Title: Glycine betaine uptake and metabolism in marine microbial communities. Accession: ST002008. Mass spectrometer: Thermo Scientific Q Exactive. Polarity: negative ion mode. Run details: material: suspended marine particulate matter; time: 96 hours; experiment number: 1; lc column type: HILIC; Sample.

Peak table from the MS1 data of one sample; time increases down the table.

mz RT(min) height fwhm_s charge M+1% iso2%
73.028 0.08 5.9e5 34 - - -
82.960 0.08 5.6e5 4 - - -
87.008 0.08 4.6e5 8 - - -
115.003 0.08 4.6e5 8 - - -
72.992 0.08 4.4e5 4 - - -
96.008 0.08 4.0e5 22 - - -
69.008 0.08 3.6e5 4 - - -
100.003 0.08 2.7e5 24 - - -
74.023 0.08 2.2e5 9 - - -
115.920 0.08 2.0e5 4 - - -
103.039 0.08 5.6e4 4 - - -
137.023 0.08 5.4e4 4 - - -
112.014 0.08 4.9e4 5 - - -
118.917 0.12 5.5e5 7 - - -
146.965 0.12 5.4e5 5 - - -
138.910 0.12 3.7e5 22 - - -
121.028 0.12 3.1e5 10 - - -
117.018 0.13 4.5e5 28 - - -
112.985 0.13 2.1e5 12 - - -
112.998 0.15 3.6e5 25 - - -
87.044 0.15 3.5e5 49 - - -
101.023 0.15 1.3e5 9 - - -
146.024 0.15 1.2e5 6 - - -
156.920 0.15 1.1e5 18 - - -
129.091 0.15 9.2e4 6 - - -
128.034 0.15 8.0e4 5 - - -
188.939 0.16 3.4e5 53 - - -
60.978 0.16 2.0e5 11 - - -
60.977 0.16 1.4e5 13 - - -
227.202 0.16 1.3e5 5 - - -
115.039 0.16 1.2e5 13 - - -
101.034 0.16 1.1e5 7 - - -
178.902 0.18 3.0e5 43 - - -
61.017 0.18 2.7e5 10 - - -
60.967 0.18 2.5e5 7 - - -
334.897 0.18 1.8e5 30 - - -
239.140 0.18 1.0e5 5 - - -
129.055 0.18 8.3e4 6 - - -
336.328 0.20 1.1e5 19 - - -
228.145 0.21 2.0e5 5 - - -
164.035 0.21 1.7e5 8 - - -
72.008 0.23 2.7e5 15 - - -
80.011 0.23 2.3e5 22 - - -
141.001 0.25 2.8e5 15 - - -
92.049 0.25 2.2e5 16 - - -
154.087 0.25 1.2e5 18 - - -
120.056 0.26 6.0e5 11 - - -
157.051 0.26 3.7e5 6 - - -
118.040 0.26 3.7e5 5 - - -
131.035 0.26 3.0e5 7 - - -
159.067 0.26 2.7e5 6 - - -
134.035 0.26 2.5e5 10 - - -
228.141 0.26 1.9e5 8 - - -
400.868 0.26 1.8e5 16 - - -
283.637 0.26 1.5e5 24 - - -
146.024 0.28 1.2e5 13 - - -
283.630 0.28 1.0e5 10 - - -
98.024 0.29 6.0e5 46 - - -
325.185 0.29 1.2e5 13 - - -
61.027 0.31 3.2e5 26 - - -
61.998 0.31 2.2e5 17 - - -
294.904 0.31 2.0e5 35 - - -
195.905 0.31 1.4e5 24 - - -
284.867 0.34 1.9e5 24 - - -
162.067 0.34 1.7e5 8 - - -
214.081 0.36 4.2e5 13 - - -
244.875 0.36 2.7e5 35 - - -
71.013 0.38 1.4e5 5 - - -
228.133 0.41 2.1e5 9 - - -
63.999 0.41 1.5e5 22 - - -
350.840 0.44 1.3e5 21 - - -
61.036 0.47 2.5e5 31 - - -
72.992 0.47 1.2e5 20 - - -
100.039 0.49 3.8e5 38 - - -
311.169 0.49 1.8e5 46 - - -
120.056 0.50 6.1e5 5 - - -
121.051 0.50 5.9e5 5 - - -
145.051 0.50 5.8e5 5 - - -
131.035 0.50 5.0e5 5 - - -
130.040 0.50 4.8e5 4 - - -
118.040 0.50 4.3e5 6 - - -
134.035 0.50 3.5e5 8 - - -
228.932 0.50 3.4e5 109 - - -
148.051 0.50 3.3e5 9 - - -
159.067 0.50 3.2e5 8 - - -
147.067 0.50 2.3e5 12 - - -
61.998 0.52 1.8e5 10 - - -
228.122 0.55 1.8e5 11 - - -
110.035 0.55 1.6e5 16 - - -
171.067 0.58 3.6e5 10 - - -
205.159 0.58 2.8e5 37 - - -
118.932 0.58 1.2e5 18 - - -
115.039 0.58 1.1e5 7 - - -
256.236 0.64 3.1e5 48 - - -
111.055 0.64 2.6e5 6 - - -
112.985 0.68 1.4e5 30 - - -
180.957 0.68 1.2e5 5 - - -
400.868 0.68 9.5e4 14 - - -
61.027 0.69 3.2e5 60 - - -
154.087 0.69 1.3e5 12 - - -
350.839 0.69 9.4e4 9 - - -
61.004 0.71 4.3e5 12 - - -
60.979 0.71 2.6e5 10 - - -
228.114 0.71 1.8e5 8 - - -
107.024 0.71 1.3e5 7 - - -
138.019 0.72 1.0e5 5 - - -
129.091 0.74 1.5e5 42 - - -
146.024 0.74 1.2e5 55 - - -
228.110 0.76 1.7e5 6 - - -
334.896 0.76 1.1e5 20 - - -
101.023 0.77 9.0e4 13 - - -
105.045 0.79 3.6e5 8 - - -
130.040 0.79 3.5e5 9 - - -
133.051 0.79 2.8e5 10 - - -
163.062 0.79 1.6e5 5 - - -
227.201 0.79 1.5e5 17 - - -
154.087 0.80 1.1e5 7 - - -
76.969 0.82 1.5e5 64 - - -
96.959 0.82 1.4e5 7 - - -
228.107 0.84 2.0e5 8 - - -
122.035 0.87 1.6e5 10 - - -
110.035 0.87 8.0e4 10 - - -
228.103 0.93 2.2e5 8 - - -
210.059 0.98 4.5e5 8 - - -
214.080 0.98 2.4e5 15 - - -
61.017 0.99 2.9e5 9 - - -
228.099 1.01 2.1e5 6 - - -
92.024 1.03 5.6e5 4 - - -
81.045 1.03 4.3e5 6 - - -
120.056 1.03 4.0e5 5 - - -
68.013 1.03 3.7e5 4 - - -
163.062 1.03 2.5e5 11 - - -
118.040 1.03 2.4e5 13 - - -
150.066 1.03 2.4e5 8 - - -
124.051 1.03 2.3e5 6 - - -
138.066 1.03 2.2e5 9 - - -
95.024 1.03 2.2e5 7 - - -
159.067 1.03 2.1e5 9 - - -
114.019 1.03 2.0e5 8 - - -
60.979 1.03 2.0e5 23 - - -
162.067 1.03 1.3e5 10 - - -
144.056 1.03 1.1e5 8 - - -
138.019 1.04 1.5e5 31 - - -
283.629 1.04 8.8e4 8 - - -
141.001 1.06 1.7e5 34 - - -
63.999 1.07 1.5e5 13 - - -
115.003 1.07 8.7e4 13 - - -
61.998 1.09 1.9e5 11 - - -
283.637 1.09 1.1e5 24 - - -
239.140 1.14 1.5e5 38 - - -
228.093 1.15 1.9e5 19 - - -
99.019 1.15 1.7e5 12 - - -
61.008 1.15 1.4e5 11 - - -
334.897 1.15 1.3e5 10 - - -
110.035 1.15 1.3e5 9 - - -
129.091 1.15 1.1e5 8 - - -
154.087 1.17 1.1e5 27 - - -
60.979 1.20 2.3e5 12 - - -
65.013 1.23 4.1e5 11 - - -
136.051 1.23 3.5e5 9 - - -
157.051 1.23 2.7e5 23 - - -
61.017 1.23 2.5e5 12 - - -
147.067 1.23 2.1e5 9 - - -
102.055 1.23 1.1e5 8 - - -
158.007 1.25 4.5e5 69 - - -
325.185 1.25 1.3e5 54 - - -
96.969 1.25 1.1e5 6 - - -
120.056 1.26 4.7e5 9 - - -
130.040 1.26 4.1e5 9 - - -
186.078 1.26 3.8e5 9 - - -
171.067 1.26 3.7e5 6 - - -
118.040 1.26 3.5e5 9 - - -
131.035 1.26 3.3e5 9 - - -
148.051 1.26 3.2e5 7 - - -
159.067 1.26 2.4e5 8 - - -
122.035 1.26 1.9e5 18 - - -
189.078 1.26 1.8e5 9 - - -
144.056 1.26 1.8e5 7 - - -
173.083 1.26 1.5e5 9 - - -
336.328 1.26 1.4e5 28 - - -
228.086 1.28 2.1e5 17 - - -
128.034 1.28 1.5e5 9 - - -
90.970 1.31 1.2e5 20 - - -
157.012 1.33 8.8e4 8 - - -
112.985 1.33 7.7e4 7 - - -
61.036 1.36 3.3e5 40 - - -
88.003 1.37 1.3e5 27 - - -
165.019 1.39 1.1e5 5 - - -
163.062 1.41 3.3e5 8 - - -
60.979 1.42 2.8e5 19 - - -
133.051 1.45 3.7e5 10 - - -
61.005 1.45 2.5e5 10 - - -
180.957 1.45 1.1e5 35 - - -
115.003 1.45 9.0e4 8 - - -
92.024 1.47 5.6e5 11 - - -
87.008 1.47 1.0e5 29 - - -
283.637 1.48 8.8e4 12 - - -
82.029 1.50 4.3e5 5 - - -
68.013 1.50 4.1e5 9 - - -
111.055 1.50 3.4e5 4 - - -
121.051 1.50 3.2e5 8 - - -
124.051 1.50 2.7e5 10 - - -
130.040 1.50 2.6e5 9 - - -
110.035 1.50 2.4e5 8 - - -
228.081 1.50 2.1e5 8 - - -
95.024 1.50 1.9e5 38 - - -
96.056 1.50 1.9e5 7 - - -
96.969 1.50 1.6e5 13 - - -
239.140 1.52 1.1e5 10 - - -
61.017 1.53 4.3e5 6 - - -
60.957 1.53 2.7e5 8 - - -
294.904 1.55 1.7e5 45 - - -
281.249 1.55 1.2e5 8 - - -
60.967 1.61 5.8e5 5 - - -
65.013 1.61 4.4e5 4 - - -
166.957 1.61 1.1e5 16 - - -
146.024 1.61 1.0e5 11 - - -
82.040 1.63 5.3e5 5 - - -
145.051 1.63 4.6e5 5 - - -
92.024 1.63 4.2e5 4 - - -
120.056 1.63 4.1e5 6 - - -
61.027 1.63 3.0e5 33 - - -
136.051 1.63 2.9e5 12 - - -
110.035 1.63 2.0e5 12 - - -
88.003 1.63 1.1e5 12 - - -
129.091 1.66 1.3e5 32 - - -
228.077 1.67 1.9e5 14 - - -
96.008 1.67 1.5e5 19 - - -
61.002 1.69 4.0e5 8 - - -
60.979 1.69 2.5e5 17 - - -
107.024 1.69 1.1e5 11 - - -
317.140 1.71 4.4e5 6 - - -
246.930 1.71 9.6e4 8 - - -
138.019 1.72 1.4e5 11 - - -
68.013 1.74 3.0e5 15 - - -
161.083 1.74 9.9e4 5 - - -
150.066 1.75 2.7e5 12 - - -
60.974 1.77 1.8e5 9 - - -
154.086 1.77 1.1e5 9 - - -
146.965 1.78 1.8e5 79 - - -
325.185 1.78 1.1e5 8 - - -
130.040 1.80 5.1e5 8 - - -
131.035 1.80 4.9e5 6 - - -
121.051 1.80 4.8e5 9 - - -
157.051 1.80 4.1e5 7 - - -
105.045 1.80 3.7e5 9 - - -
118.040 1.80 3.3e5 15 - - -
163.062 1.80 3.2e5 16 - - -
311.169 1.80 1.8e5 21 - - -
162.067 1.80 1.8e5 15 - - -
168.988 1.80 1.1e5 5 - - -
112.985 1.80 9.8e4 27 - - -
61.010 1.82 1.6e5 21 - - -
273.186 1.85 5.5e5 6 - - -
178.902 1.85 1.8e5 22 - - -
239.129 1.85 1.5e5 5 - - -
287.166 1.90 2.3e5 6 - - -
118.992 1.90 2.2e5 7 - - -
227.202 1.90 1.9e5 14 - - -
249.186 1.90 1.5e5 5 - - -
246.930 1.90 9.6e4 7 - - -
162.982 1.91 5.4e5 6 - - -
325.203 1.91 1.7e5 7 - - -
229.145 1.91 1.3e5 8 - - -
239.140 1.91 1.1e5 14 - - -
165.019 1.91 1.1e5 12 - - -
61.027 1.93 3.2e5 24 - - -
225.186 1.93 1.4e5 5 - - -
129.091 1.93 1.1e5 6 - - -
334.896 1.93 8.9e4 7 - - -
221.155 1.94 1.8e5 9 - - -
236.105 1.94 1.5e5 9 - - -
123.901 1.94 1.4e5 36 - - -
61.018 1.96 1.9e5 11 - - -
63.999 1.96 1.4e5 5 - - -
479.791 1.97 3.0e5 9 - - -
401.088 1.97 1.7e5 5 - - -
291.197 1.99 3.5e5 8 - - -
331.192 1.99 2.5e5 7 - - -
92.049 1.99 1.4e5 23 - - -
138.019 1.99 1.3e5 20 - - -
305.176 2.01 5.0e5 9 1 28 -
307.192 2.02 4.5e5 6 - - -
185.154 2.02 4.1e5 9 - - -
337.239 2.02 3.4e5 8 - - -
214.081 2.02 1.8e5 21 - - -
347.187 2.04 1.3e5 10 - - -
60.978 2.05 2.8e5 25 - - -
311.187 2.05 2.1e5 5 - - -
253.145 2.05 2.0e5 9 - - -
209.154 2.05 8.4e4 7 - - -
137.940 2.07 2.5e5 47 - - -
263.166 2.07 1.6e5 6 - - -
141.000 2.07 1.5e5 10 - - -
82.040 2.08 5.8e5 5 - - -
173.118 2.08 5.1e5 7 - - -
120.056 2.08 4.2e5 14 - - -
131.035 2.08 3.6e5 19 - - -
111.055 2.08 3.1e5 18 - - -
150.066 2.08 2.5e5 30 - - -
114.019 2.08 1.8e5 10 - - -
209.095 2.08 1.3e5 5 - - -
61.017 2.10 4.1e5 22 - - -
228.068 2.10 2.3e5 42 - - -
311.169 2.10 1.5e5 33 - - -
115.039 2.12 1.2e5 6 - - -
154.087 2.12 1.2e5 31 - - -
166.957 2.13 1.3e5 7 - - -
349.202 2.15 3.0e5 12 - - -
63.999 2.15 1.6e5 10 - - -
165.019 2.15 1.5e5 12 - - -
309.208 2.17 2.7e5 14 - - -
365.197 2.17 1.3e5 10 - - -
159.102 2.20 2.3e5 9 - - -
117.018 2.20 9.1e4 7 - - -
112.984 2.22 3.2e5 7 - - -
118.040 2.22 3.1e5 12 - - -
130.040 2.22 2.5e5 15 - - -
134.035 2.22 2.3e5 38 - - -
239.140 2.22 1.8e5 21 - - -
185.027 2.22 1.4e5 8 - - -
325.185 2.22 1.0e5 14 - - -
201.113 2.25 1.3e5 12 - - -
227.129 2.26 1.1e5 10 - - -
281.249 2.28 1.1e5 6 - - -
185.118 2.28 1.1e5 11 - - -
215.165 2.31 1.5e5 7 - - -
61.027 2.33 3.1e5 27 - - -
199.007 2.34 3.0e5 7 - - -
60.967 2.34 2.9e5 17 - - -
61.009 2.34 1.3e5 10 - - -
115.039 2.34 1.1e5 10 - - -
145.086 2.37 2.2e5 9 - - -
88.003 2.37 1.0e5 9 - - -
123.901 2.39 1.5e5 18 - - -
111.055 2.41 2.4e5 24 - - -
117.018 2.41 9.2e4 13 - - -
61.004 2.42 3.0e5 31 - - -
80.916 2.42 1.5e5 12 - - -
72.008 2.42 1.2e5 8 - - -
165.019 2.42 1.2e5 7 - - -
180.033 2.44 3.1e5 6 - - -
228.058 2.44 1.4e5 8 - - -
96.008 2.44 1.2e5 10 - - -
180.957 2.44 1.2e5 17 - - -
201.149 2.45 3.7e5 6 - - -
214.080 2.45 2.3e5 38 - - -
138.019 2.45 2.1e5 22 - - -
171.011 2.45 2.0e5 9 - - -
325.185 2.45 1.3e5 12 - - -
130.040 2.47 2.9e5 6 - - -
171.067 2.47 2.1e5 14 - - -
173.118 2.48 1.8e5 8 - - -
124.051 2.48 1.4e5 10 - - -
111.019 2.50 1.1e5 11 - - -
323.187 2.51 1.3e5 6 - - -
242.176 2.53 6.0e5 6 - - -
193.050 2.53 2.8e5 16 - - -
145.051 2.56 5.8e5 19 - - -
139.006 2.56 3.6e5 8 - - -
149.060 2.56 2.7e5 7 - - -
92.024 2.58 3.7e5 23 - - -
171.102 2.58 3.2e5 20 - - -
383.096 2.58 2.7e5 6 - - -
163.062 2.58 2.7e5 25 - - -
154.087 2.58 1.6e5 16 - - -
87.008 2.58 9.0e4 9 - - -
68.013 2.59 3.1e5 28 - - -
150.067 2.59 2.2e5 11 - - -
99.019 2.59 1.8e5 10 - - -
146.965 2.59 1.4e5 5 - - -
237.135 2.59 1.2e5 4 - - -
112.984 2.59 9.6e4 6 - - -
214.081 2.61 1.9e5 12 - - -
112.998 2.61 1.9e5 89 - - -
169.008 2.64 3.4e5 5 - - -
124.051 2.64 1.5e5 21 - - -
122.035 2.64 1.3e5 11 - - -
187.133 2.65 2.4e5 6 - - -
281.249 2.65 8.8e4 6 - - -
183.102 2.67 2.1e5 7 - - -
311.169 2.67 1.5e5 13 - - -
135.044 2.68 4.3e5 4 - - -
92.020 2.68 3.4e5 5 - - -
93.018 2.68 2.4e5 4 - - -
100.039 2.68 1.6e5 29 - - -
74.990 2.70 6.2e5 5 - - -
157.086 2.70 4.5e5 4 - - -
159.102 2.70 3.4e5 8 - - -
143.070 2.70 2.9e5 6 - - -
93.000 2.70 2.5e5 5 - - -
173.082 2.70 2.2e5 11 - - -
92.049 2.70 1.8e5 14 - - -
187.097 2.70 1.7e5 4 - - -
225.161 2.71 4.9e5 4 - - -
312.171 2.71 1.5e5 4 - - -
178.027 2.73 5.1e5 4 - - -
63.999 2.73 1.4e5 13 - - -
88.003 2.73 9.9e4 9 - - -
100.003 2.73 7.3e4 10 - - -
